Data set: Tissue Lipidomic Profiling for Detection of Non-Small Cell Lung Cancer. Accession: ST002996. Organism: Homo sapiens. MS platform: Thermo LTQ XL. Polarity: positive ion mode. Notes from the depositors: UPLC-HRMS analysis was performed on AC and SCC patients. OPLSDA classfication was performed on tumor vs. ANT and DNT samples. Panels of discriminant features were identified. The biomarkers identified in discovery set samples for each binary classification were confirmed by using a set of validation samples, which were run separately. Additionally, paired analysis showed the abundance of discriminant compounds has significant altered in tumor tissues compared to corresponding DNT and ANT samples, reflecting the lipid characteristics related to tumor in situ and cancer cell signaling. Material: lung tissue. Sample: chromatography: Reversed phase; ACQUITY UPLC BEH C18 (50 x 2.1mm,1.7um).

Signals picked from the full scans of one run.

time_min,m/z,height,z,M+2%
0.45,204.123,5.6e8,1,1
0.45,162.112,2.3e8,1,-
0.45,175.119,1.1e8,-,-
0.45,282.170,7.6e7,1,-
0.45,203.150,2.9e7,1,-
0.45,248.149,1.3e7,-,-
0.52,104.107,3.0e8,-,-
0.52,221.186,5.1e7,-,-
0.52,358.201,3.4e7,1,-
0.52,140.068,3.0e7,-,-
0.52,159.028,2.9e7,-,-
0.52,169.986,2.1e7,-,-
0.52,243.183,1.3e7,-,-
0.52,226.105,1.2e7,-,-
0.55,401.153,5.5e7,1,3
0.55,415.168,4.4e7,1,-
0.55,116.071,4.3e7,-,-
0.55,175.002,2.0e7,1,-
0.55,176.066,1.4e7,-,-
0.55,297.194,1.4e7,-,-
0.55,313.167,1.3e7,-,-
0.55,257.162,1.2e7,-,-
0.55,273.136,1.2e7,1,-
0.58,162.149,3.3e7,1,-
0.58,409.183,1.4e7,-,-
0.58,453.209,1.3e7,1,8
0.60,162.112,9.8e7,-,-
0.60,235.180,5.3e7,1,-
0.60,137.046,4.8e7,-,-
0.60,135.003,1.6e7,-,-
0.60,166.123,1.6e7,1,-
0.60,185.960,1.2e7,-,-
0.62,425.136,2.0e8,1,6
0.62,123.055,6.3e7,1,-
0.62,275.212,6.3e7,1,-
0.62,409.162,6.1e7,1,3
0.62,156.042,2.8e7,1,8
0.62,148.112,2.4e7,1,-
0.64,504.259,1.3e7,1,-
0.64,334.235,1.2e7,1,-
